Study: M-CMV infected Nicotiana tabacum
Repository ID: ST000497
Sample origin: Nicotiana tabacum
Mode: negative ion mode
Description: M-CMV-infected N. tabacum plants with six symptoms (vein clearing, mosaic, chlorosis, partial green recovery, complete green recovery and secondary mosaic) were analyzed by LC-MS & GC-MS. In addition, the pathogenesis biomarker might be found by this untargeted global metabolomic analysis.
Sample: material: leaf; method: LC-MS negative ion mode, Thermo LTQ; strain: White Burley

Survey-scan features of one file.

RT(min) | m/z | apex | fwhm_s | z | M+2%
4.59 | 469.1 | 5.6e2 | 6 | - | -
4.59 | 453.1 | 5.5e2 | 3 | - | -
4.60 | 425.1 | 1.9e3 | 3 | 1 | 22
4.60 | 406.7 | 1.0e3 | 3 | - | -
4.60 | 383.1 | 9.1e2 | 3 | - | -
4.60 | 328.4 | 6.6e2 | 4 | - | -
4.60 | 472.5 | 5.8e2 | 2 | - | -
4.60 | 645.3 | 5.7e2 | 6 | - | -
4.60 | 471.3 | 5.6e2 | 9 | - | -
4.60 | 574.4 | 5.5e2 | 2 | - | -
4.60 | 848.5 | 5.2e2 | 8 | - | -
4.60 | 575.4 | 5.2e2 | 3 | - | -
4.60 | 266.3 | 5.2e2 | 11 | - | -
4.61 | 441.3 | 8.4e2 | 4 | - | -
4.61 | 696.7 | 6.1e2 | 9 | 1 | -
4.61 | 691.0 | 6.1e2 | 6 | - | -
4.61 | 82.1 | 6.0e2 | 16 | - | -
4.61 | 937.8 | 5.7e2 | 5 | - | -
4.61 | 322.7 | 5.4e2 | 8 | - | -
4.61 | 537.4 | 5.3e2 | 8 | - | -
4.61 | 451.3 | 5.3e2 | 11 | - | -
4.61 | 539.5 | 1.4e3 | 2 | - | -
4.61 | 720.9 | 9.3e2 | 3 | - | -
4.61 | 359.3 | 8.7e2 | 7 | - | -
4.61 | 176.1 | 7.2e2 | 12 | - | -
4.61 | 789.6 | 5.8e2 | 2 | - | -
4.61 | 448.3 | 5.7e2 | 5 | - | -
4.61 | 315.3 | 5.4e2 | 3 | - | -
4.61 | 577.3 | 5.4e2 | 8 | - | -
4.62 | 433.3 | 2.1e3 | 2 | 1 | -
4.62 | 440.6 | 9.3e2 | 9 | - | -
4.62 | 584.4 | 7.1e2 | 5 | - | -
4.62 | 405.2 | 5.6e2 | 2 | - | -
4.62 | 478.9 | 5.5e2 | 4 | - | -
4.62 | 685.5 | 5.4e2 | 5 | - | -
4.63 | 579.4 | 2.4e3 | 2 | 1 | -
4.63 | 578.5 | 1.5e3 | 3 | - | -
4.63 | 355.3 | 1.1e3 | 3 | - | -
4.63 | 206.3 | 8.1e2 | 4 | - | -
4.63 | 525.3 | 6.7e2 | 6 | - | -
4.63 | 644.2 | 5.6e2 | 3 | - | -
4.64 | 683.4 | 8.4e2 | 11 | - | -
4.64 | 289.1 | 8.4e2 | 5 | - | -
4.64 | 288.6 | 6.6e2 | 5 | - | -
4.64 | 456.4 | 6.2e2 | 9 | - | -
4.64 | 430.9 | 5.9e2 | 3 | - | -
4.64 | 236.4 | 5.7e2 | 2 | - | -
4.65 | 339.0 | 7.4e2 | 3 | - | -
4.65 | 705.0 | 6.5e2 | 3 | 1 | -
4.65 | 684.4 | 6.3e2 | 10 | - | -
4.65 | 601.2 | 6.1e2 | 3 | - | -
4.65 | 366.9 | 6.1e2 | 5 | - | -
4.65 | 323.3 | 2.4e3 | 2 | - | -
4.65 | 546.5 | 7.5e2 | 2 | - | -
4.65 | 835.3 | 5.8e2 | 6 | - | -
4.65 | 561.4 | 5.5e2 | 5 | - | -
4.66 | 174.2 | 2.8e3 | 2 | - | -
4.66 | 393.0 | 1.4e3 | 2 | 1 | -
4.66 | 370.5 | 8.4e2 | 9 | - | -
4.66 | 222.1 | 5.6e2 | 19 | - | -
4.66 | 411.1 | 5.5e2 | 16 | - | -
4.67 | 265.0 | 1.1e3 | 10 | - | -
4.67 | 315.0 | 9.2e2 | 16 | - | -
4.67 | 369.2 | 7.1e2 | 5 | - | -
4.67 | 642.2 | 5.9e2 | 2 | - | -
4.67 | 662.7 | 5.8e2 | 4 | - | -
4.67 | 500.9 | 5.5e2 | 3 | - | -
4.68 | 228.3 | 1.2e3 | 14 | - | -
4.68 | 698.7 | 9.8e2 | 4 | 1 | -
4.68 | 563.3 | 8.5e2 | 10 | - | -
4.68 | 747.5 | 6.7e2 | 4 | - | -
4.68 | 403.2 | 6.7e2 | 4 | - | -
4.69 | 555.3 | 1.9e3 | 3 | - | -
4.69 | 334.9 | 1.1e3 | 7 | - | -
4.69 | 700.6 | 7.5e2 | 5 | - | -
4.69 | 383.2 | 6.0e2 | 3 | - | -
4.69 | 240.1 | 5.9e2 | 12 | - | -
4.69 | 576.5 | 5.8e2 | 6 | - | -
4.69 | 598.6 | 5.6e2 | 7 | - | -
4.70 | 111.3 | 4.0e3 | 3 | - | -
4.70 | 209.1 | 2.8e3 | 2 | 1 | -
4.70 | 337.2 | 9.9e2 | 3 | - | -
4.70 | 282.3 | 9.7e2 | 5 | - | -
4.70 | 844.6 | 7.0e2 | 5 | - | -
4.70 | 346.4 | 6.5e2 | 3 | - | -
4.70 | 385.2 | 5.6e2 | 8 | - | -
4.70 | 665.4 | 5.3e2 | 8 | - | -
4.70 | 453.3 | 3.4e3 | 2 | 1 | -
4.70 | 459.4 | 1.4e3 | 3 | - | -
4.70 | 220.5 | 1.2e3 | 4 | - | -
4.70 | 292.8 | 1.2e3 | 3 | - | -
4.70 | 597.4 | 6.6e2 | 6 | - | -
4.70 | 387.1 | 6.4e2 | 3 | - | -
4.70 | 723.1 | 5.4e2 | 20 | - | -
4.71 | 395.2 | 1.3e3 | 5 | - | -
4.71 | 321.3 | 9.2e2 | 2 | - | -
4.71 | 565.3 | 8.7e2 | 3 | - | -
4.71 | 352.9 | 7.2e2 | 11 | - | -
4.71 | 629.9 | 6.1e2 | 6 | - | -
4.71 | 507.1 | 6.1e2 | 5 | - | -
4.71 | 608.2 | 5.2e2 | 5 | - | -
4.71 | 358.4 | 5.2e2 | 8 | - | -
4.72 | 356.7 | 1.2e3 | 15 | - | -
4.72 | 714.6 | 7.8e2 | 7 | - | -
4.72 | 491.0 | 5.3e2 | 4 | - | -
4.72 | 524.5 | 5.2e2 | 8 | - | -
4.73 | 187.1 | 2.3e3 | 5 | - | -
4.73 | 397.3 | 1.2e3 | 7 | - | -
4.73 | 599.4 | 1.2e3 | 2 | 1 | -
4.73 | 212.2 | 1.2e3 | 10 | - | -
4.73 | 372.6 | 1.0e3 | 7 | - | -
4.73 | 713.0 | 6.5e2 | 2 | - | -
4.73 | 349.3 | 6.3e2 | 4 | - | -
4.73 | 590.9 | 5.2e2 | 3 | - | -
4.73 | 268.2 | 5.1e2 | 5 | - | -
4.74 | 523.2 | 1.1e3 | 3 | - | -
4.74 | 262.3 | 6.8e2 | 6 | - | -
4.74 | 547.5 | 6.3e2 | 3 | - | -
4.74 | 639.0 | 6.0e2 | 2 | - | -
4.74 | 736.9 | 5.8e2 | 4 | - | -
4.74 | 461.3 | 5.6e2 | 7 | - | -
4.74 | 637.4 | 5.2e2 | 5 | - | -
4.74 | 270.3 | 2.0e3 | 2 | - | -
4.74 | 567.4 | 1.1e3 | 2 | - | -
4.74 | 472.9 | 9.6e2 | 3 | - | -
4.74 | 478.5 | 7.9e2 | 5 | - | -
4.74 | 398.4 | 7.0e2 | 3 | - | -
4.74 | 626.9 | 6.3e2 | 6 | - | -
4.74 | 670.8 | 5.8e2 | 8 | - | -
4.74 | 435.2 | 5.7e2 | 19 | - | -
4.74 | 584.0 | 5.5e2 | 7 | - | -
4.75 | 328.4 | 2.5e3 | 3 | - | -
4.75 | 362.3 | 1.4e3 | 3 | - | -
4.75 | 521.4 | 1.2e3 | 10 | - | -
4.75 | 356.2 | 1.1e3 | 3 | - | -
4.75 | 388.6 | 9.7e2 | 5 | - | -
4.75 | 140.1 | 7.5e2 | 35 | - | -
4.75 | 480.3 | 7.4e2 | 4 | - | -
4.75 | 545.0 | 7.0e2 | 4 | - | -
4.75 | 610.5 | 6.7e2 | 4 | 1 | -
4.75 | 602.8 | 6.6e2 | 2 | - | -
4.75 | 391.0 | 6.4e2 | 14 | - | -
4.75 | 512.8 | 6.3e2 | 3 | - | -
4.75 | 652.5 | 5.9e2 | 3 | - | -
4.75 | 653.3 | 5.7e2 | 4 | - | -
4.75 | 628.8 | 5.2e2 | 12 | - | -
4.76 | 305.2 | 4.2e3 | 2 | 1 | -
4.76 | 569.0 | 2.0e3 | 2 | - | -
4.76 | 110.1 | 6.9e2 | 40 | - | -
4.76 | 479.2 | 6.9e2 | 6 | - | -
4.76 | 470.6 | 6.6e2 | 4 | - | -
4.76 | 473.2 | 6.3e2 | 7 | - | -
4.76 | 749.4 | 6.0e2 | 3 | - | -
4.76 | 304.4 | 5.6e2 | 16 | - | -
4.76 | 460.3 | 5.6e2 | 6 | - | -
4.76 | 531.4 | 5.6e2 | 6 | - | -
4.76 | 682.3 | 5.5e2 | 4 | - | -
4.76 | 546.3 | 5.4e2 | 4 | - | -
4.77 | 498.8 | 5.8e2 | 7 | - | -
4.77 | 463.2 | 5.7e2 | 10 | - | -
4.77 | 681.2 | 5.5e2 | 6 | - | -
4.78 | 372.8 | 1.2e3 | 17 | - | -
4.78 | 361.2 | 1.0e3 | 3 | - | -
4.79 | 655.2 | 8.6e2 | 1 | - | -
4.79 | 409.0 | 7.4e2 | 2 | - | -
4.79 | 710.6 | 5.5e2 | 4 | - | -
4.79 | 437.0 | 5.1e2 | 6 | - | -
4.79 | 142.3 | 1.6e3 | 7 | - | -
4.79 | 793.1 | 1.3e3 | 3 | - | -
4.79 | 806.0 | 1.0e3 | 4 | - | -
4.79 | 709.6 | 6.2e2 | 3 | - | -
4.79 | 519.3 | 6.0e2 | 13 | - | -
4.79 | 208.1 | 5.9e2 | 47 | - | -
4.79 | 615.2 | 5.3e2 | 10 | - | -
4.80 | 250.9 | 2.3e3 | 24 | - | -
4.80 | 423.3 | 2.2e3 | 2 | 1 | -
4.80 | 272.8 | 1.1e3 | 25 | - | -
4.80 | 348.4 | 9.6e2 | 15 | - | -
4.80 | 286.9 | 7.8e2 | 8 | - | -
4.80 | 663.4 | 5.9e2 | 5 | - | -
4.81 | 456.4 | 9.5e2 | 2 | - | -
4.81 | 548.6 | 9.4e2 | 6 | - | -
4.81 | 384.5 | 8.1e2 | 4 | - | -
4.81 | 365.1 | 6.8e2 | 19 | - | -
4.81 | 258.6 | 6.4e2 | 8 | - | -
4.82 | 383.4 | 1.3e3 | 4 | - | -
4.82 | 790.6 | 6.9e2 | 2 | - | -
4.82 | 485.1 | 6.9e2 | 4 | - | -
4.82 | 630.6 | 6.1e2 | 11 | - | -
4.82 | 657.4 | 5.3e2 | 4 | - | -
4.82 | 385.5 | 5.2e2 | 3 | - | -
4.83 | 575.3 | 1.9e3 | 3 | 1 | -
4.83 | 383.2 | 1.4e3 | 3 | - | -
4.83 | 160.2 | 1.3e3 | 12 | - | -
4.83 | 371.3 | 1.1e3 | 4 | - | -
4.83 | 568.5 | 9.3e2 | 7 | - | -
4.83 | 315.2 | 9.2e2 | 4 | - | -
4.83 | 508.2 | 9.1e2 | 2 | - | -
4.83 | 265.3 | 6.4e2 | 5 | - | -
4.83 | 507.2 | 5.8e2 | 6 | - | -
